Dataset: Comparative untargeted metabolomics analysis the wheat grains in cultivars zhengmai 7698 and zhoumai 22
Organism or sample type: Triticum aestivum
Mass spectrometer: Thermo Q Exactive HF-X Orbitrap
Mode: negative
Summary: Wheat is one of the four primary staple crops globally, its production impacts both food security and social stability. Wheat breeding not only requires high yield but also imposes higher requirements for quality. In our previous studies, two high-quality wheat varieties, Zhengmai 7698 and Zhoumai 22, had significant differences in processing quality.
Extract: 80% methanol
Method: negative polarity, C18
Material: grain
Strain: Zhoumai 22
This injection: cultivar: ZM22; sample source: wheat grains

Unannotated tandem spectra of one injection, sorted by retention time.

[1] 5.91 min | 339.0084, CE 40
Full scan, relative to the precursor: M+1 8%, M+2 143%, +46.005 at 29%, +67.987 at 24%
339.010:100
318.993:26
299.000:32
278.993:28
235.000:27
214.996:36
194.990:31
186.998:28
166.992:33
92.995:30

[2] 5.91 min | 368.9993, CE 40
369.002:71
348.999:33
284.997:45
264.990:100
244.983:97
225.015:39
216.989:92
205.008:53
185.002:41
178.992:70

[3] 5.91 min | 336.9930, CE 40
276.994:38
268.988:34
252.989:54
232.983:100
213.015:63
204.989:60
193.007:69
173.001:57
166.992:44
116.995:46

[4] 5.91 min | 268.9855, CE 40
268.988:86
248.999:75
240.989:17
228.989:100
225.149:35
182.987:24
180.989:26
178.992:15
154.992:18
116.995:27

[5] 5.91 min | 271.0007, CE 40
250.991:88
231.009:43
230.990:53
223.001:40
211.000:60
204.989:100
202.994:72
190.993:47
187.000:40
116.995:40

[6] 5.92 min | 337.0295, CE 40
316.995:34
268.988:36
252.990:54
232.984:100
213.015:65
204.989:52
193.008:59
173.001:58
166.992:48
116.995:48

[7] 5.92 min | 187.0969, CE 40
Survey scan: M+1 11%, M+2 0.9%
187.097:87
169.086:7
167.011:4
166.992:32
125.096:100
123.080:5
116.995:34
97.065:9
92.995:4
68.995:5

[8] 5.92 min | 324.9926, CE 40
304.993:100
284.984:70
264.995:89
256.988:78
216.993:58
215.023:91
190.993:72
170.987:78
154.992:58
128.996:99

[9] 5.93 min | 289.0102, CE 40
269.013:33
268.987:34
248.997:80
240.989:54
228.989:100
221.079:29
204.992:25
200.997:25
164.996:18
116.995:19

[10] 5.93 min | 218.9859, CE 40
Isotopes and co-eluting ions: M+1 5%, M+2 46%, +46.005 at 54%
218.988:100
199.001:52
198.982:14
190.992:11
178.992:57
170.988:22
154.992:6
142.992:7
132.990:11
104.995:6

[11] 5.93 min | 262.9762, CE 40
243.016:30
242.990:100
223.002:64
222.983:33
218.986:71
214.993:28
202.992:55
194.987:55
166.992:23
128.995:26

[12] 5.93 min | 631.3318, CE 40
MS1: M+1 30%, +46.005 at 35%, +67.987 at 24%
563.352:47
521.338:31
503.331:55
301.012:14
300.979:26
290.880:14
216.779:100
127.001:39
113.024:20
59.013:72

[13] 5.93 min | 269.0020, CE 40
248.998:76
240.989:16
228.989:100
225.149:30
209.003:15
200.997:14
188.997:14
182.987:19
154.992:15
116.995:19

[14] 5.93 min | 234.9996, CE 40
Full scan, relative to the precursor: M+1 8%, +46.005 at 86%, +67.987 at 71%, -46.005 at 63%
235.003:76
215.013:16
214.993:100
206.987:16
195.008:15
194.989:67
187.001:16
166.992:56
128.995:32
116.995:23

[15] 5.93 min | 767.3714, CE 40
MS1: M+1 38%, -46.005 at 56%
758.376:31
510.118:30
301.036:41
300.980:100
118.995:27

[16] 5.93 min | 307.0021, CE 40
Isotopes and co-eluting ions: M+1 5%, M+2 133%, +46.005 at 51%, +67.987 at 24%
307.006:100
286.999:54
266.992:96
238.993:28
218.987:37
216.989:36
190.992:28
173.002:23
152.996:41
92.995:42

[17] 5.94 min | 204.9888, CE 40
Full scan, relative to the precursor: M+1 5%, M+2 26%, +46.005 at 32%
204.989:100
185.005:12
164.996:17
156.992:3
154.992:8
144.990:4
137.023:4
137.001:3
116.995:11
68.995:9

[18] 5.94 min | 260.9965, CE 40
260.997:99
241.010:27
240.993:100
221.006:39
220.986:45
212.999:14
200.997:32
192.992:21
173.003:17
154.992:51

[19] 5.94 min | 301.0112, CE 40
281.009:46
280.989:46
261.002:58
252.988:41
240.989:100
232.983:54
197.003:59
116.995:34
100.951:40
81.952:77

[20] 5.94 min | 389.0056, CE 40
389.004:100
369.002:46
349.001:31
329.234:51
264.994:35
245.081:37
216.990:53
171.102:48
73.028:41
59.013:36

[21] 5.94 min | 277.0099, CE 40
262.085:58
257.014:19
256.988:46
236.996:31
228.989:29
216.990:42
212.995:32
209.079:43
192.989:100
133.029:41

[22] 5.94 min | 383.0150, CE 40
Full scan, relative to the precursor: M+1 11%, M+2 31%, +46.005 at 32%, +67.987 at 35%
363.003:32
342.992:27
279.010:45
259.000:76
238.993:100
231.007:31
218.987:63
214.996:51
210.999:42
190.992:68

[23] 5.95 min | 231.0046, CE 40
231.008:85
211.001:85
210.983:21
190.992:100
183.008:8
182.989:33
154.994:8
140.995:29
116.995:35
68.995:27

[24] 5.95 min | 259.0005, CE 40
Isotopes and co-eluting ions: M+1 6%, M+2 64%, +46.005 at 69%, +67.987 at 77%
259.003:96
238.993:100
218.990:72
211.001:29
199.002:22
192.989:49
190.992:80
174.998:22
154.992:40
140.995:22

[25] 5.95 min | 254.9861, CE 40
235.002:55
215.106:23
214.993:100
206.990:30
194.988:55
187.001:19
178.992:26
166.994:34
128.995:21
92.995:43

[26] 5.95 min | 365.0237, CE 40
345.000:65
324.999:57
304.992:54
276.994:39
261.019:52
241.012:66
221.003:100
215.831:59
200.996:71
173.001:42

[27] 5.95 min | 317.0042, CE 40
296.997:15
276.995:17
268.989:5
256.988:19
248.995:6
228.989:14
213.017:5
190.992:8
180.975:12
112.984:100

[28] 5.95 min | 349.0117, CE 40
328.996:59
309.000:52
288.995:98
268.989:78
240.989:100
224.999:45
216.991:61
205.010:53
178.992:56
176.997:44

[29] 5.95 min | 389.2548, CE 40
389.255:100
371.244:4
329.233:5
321.157:5
264.994:3
245.082:4
244.982:3
216.989:4
171.102:4
73.028:4

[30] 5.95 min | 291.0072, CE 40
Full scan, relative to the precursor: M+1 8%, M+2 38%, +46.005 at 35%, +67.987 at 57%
271.007:46
270.983:29
250.994:75
230.986:44
223.001:38
207.005:67
204.989:54
202.992:59
186.998:100
166.992:65

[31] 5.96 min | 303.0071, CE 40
284.974:100
283.011:45
282.985:64
262.992:67
242.991:46
216.989:95
214.993:59
214.911:38
198.999:39
178.994:56

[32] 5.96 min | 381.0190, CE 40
361.005:60
340.995:84
320.992:58
300.996:87
276.994:53
256.987:86
228.988:77
216.992:56
216.196:100
193.008:55

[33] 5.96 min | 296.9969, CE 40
296.995:100
276.995:58
256.988:86
248.997:22
237.001:15
228.989:67
216.990:15
209.003:16
190.992:25
140.995:17

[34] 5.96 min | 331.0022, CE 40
331.003:100
310.997:43
290.992:62
250.994:37
226.993:32
216.988:30
213.847:29
213.820:35
202.993:31
178.993:47

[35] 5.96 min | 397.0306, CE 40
377.004:62
273.020:65
268.989:53
253.014:64
240.989:59
233.003:100
212.996:66
205.008:56
185.001:69
178.992:57

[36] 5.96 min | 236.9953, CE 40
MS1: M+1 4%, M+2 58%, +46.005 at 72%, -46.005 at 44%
236.997:90
216.989:100
197.005:11
188.999:6
176.998:7
170.987:17
166.992:5
149.096:12
142.992:6

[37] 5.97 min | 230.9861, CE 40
230.989:100
211.002:54
210.983:13
201.149:8
190.992:60
182.989:19
171.008:6
140.995:20
116.995:18
68.995:14

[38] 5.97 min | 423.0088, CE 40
423.008:100
403.005:40
383.002:23
376.283:25
362.997:22
319.002:28
298.993:52
278.986:86
215.041:48
215.014:40

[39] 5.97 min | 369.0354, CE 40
348.998:29
284.997:43
264.990:89
244.983:88
225.015:42
216.989:100
213.975:58
205.008:54
185.002:36
178.992:55

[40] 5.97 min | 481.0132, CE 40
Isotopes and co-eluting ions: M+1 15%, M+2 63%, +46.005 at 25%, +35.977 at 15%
481.012:100
301.005:38
293.006:29
273.000:53
268.987:42
252.992:39
240.991:32
214.758:71
152.997:63
78.958:39

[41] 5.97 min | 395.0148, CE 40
395.011:100
375.004:33
354.994:26
271.003:26
250.993:49
222.998:31
202.994:28
190.928:70
146.938:57
102.947:51

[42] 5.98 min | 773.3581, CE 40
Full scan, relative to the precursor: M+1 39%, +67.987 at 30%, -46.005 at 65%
727.404:56
674.435:49
499.377:40
358.170:39
300.989:100
127.155:38
76.071:48

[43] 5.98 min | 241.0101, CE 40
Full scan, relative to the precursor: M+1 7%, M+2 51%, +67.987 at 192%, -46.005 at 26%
241.013:100
221.006:70
220.986:89
200.997:47
192.992:42
180.991:34
173.003:28
154.992:92
152.995:31
132.990:37

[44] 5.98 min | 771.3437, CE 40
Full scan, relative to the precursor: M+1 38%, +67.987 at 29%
574.090:7
301.002:24
214.100:100
150.001:6

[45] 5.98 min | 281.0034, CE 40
281.007:68
261.000:53
240.989:100
232.987:20
221.005:14
197.003:11
194.987:13
166.992:17
151.112:23
116.995:15

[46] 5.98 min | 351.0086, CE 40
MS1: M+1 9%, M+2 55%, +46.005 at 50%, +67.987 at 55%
331.001:42
310.993:30
290.992:51
267.010:49
247.000:100
226.993:91
216.989:35
206.987:68
198.999:48
178.992:91

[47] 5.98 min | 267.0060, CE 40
247.001:89
226.993:100
223.134:60
218.990:31
216.989:82
206.987:71
199.002:38
178.992:92
140.995:34
116.995:31

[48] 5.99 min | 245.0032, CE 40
245.007:45
225.015:14
224.995:66
216.989:44
205.010:25
204.992:100
185.004:17
178.992:41
176.996:19
128.995:17

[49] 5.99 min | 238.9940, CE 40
238.997:100
219.009:20
218.990:53
199.002:26
198.983:12
190.993:44
178.993:29
170.989:37
140.995:11
102.956:11

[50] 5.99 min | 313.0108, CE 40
293.008:51
292.994:49
273.001:76
264.993:31
252.989:100
244.987:47
216.990:41
206.987:32
178.992:47
140.995:34

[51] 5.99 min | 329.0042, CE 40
329.001:100
308.996:52
288.995:71
268.988:70
248.997:23
240.989:91
217.050:20
216.231:33
202.993:21
200.997:19

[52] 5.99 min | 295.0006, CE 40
295.005:100
274.999:86
266.986:45
254.991:99
235.005:43
230.985:44
226.996:47
214.992:42
206.987:62
178.992:57

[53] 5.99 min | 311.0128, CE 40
291.018:19
290.992:25
271.003:25
250.994:41
230.986:19
223.001:21
202.992:29
178.994:15
174.955:100
146.960:51

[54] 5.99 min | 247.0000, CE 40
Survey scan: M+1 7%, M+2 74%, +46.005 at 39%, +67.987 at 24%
247.000:100
226.993:50
207.008:8
206.987:40
198.999:26
178.992:50
176.997:13
140.995:20
130.991:7
128.995:7

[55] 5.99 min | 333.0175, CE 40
312.999:97
292.990:88
273.004:69
264.994:59
252.994:75
229.012:98
216.989:73
209.003:100
188.997:77
178.994:56

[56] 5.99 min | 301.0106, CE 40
281.010:43
280.988:68
261.001:61
252.989:39
240.989:100
232.983:65
204.989:30
197.003:31
194.987:27
116.995:27

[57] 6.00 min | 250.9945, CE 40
250.997:100
231.009:83
230.989:39
211.001:96
207.102:24
202.992:58
190.992:82
182.989:44
140.995:29
116.995:40

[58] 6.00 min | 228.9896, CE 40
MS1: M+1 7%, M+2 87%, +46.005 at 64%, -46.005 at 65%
228.991:100
209.005:32
208.985:19
188.996:28
180.991:11
178.992:11
161.001:17
142.991:14
140.995:14
92.994:23

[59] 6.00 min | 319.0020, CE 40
298.993:76
278.991:100
250.993:33
238.993:34
232.983:35
214.993:62
194.987:34
170.989:31
166.992:38
116.995:33

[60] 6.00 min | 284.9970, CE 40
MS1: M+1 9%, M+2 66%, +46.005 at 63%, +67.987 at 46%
285.001:92
264.994:95
245.011:13
244.982:100
224.997:26
216.989:97
197.004:14
194.988:12
178.992:64
176.996:16
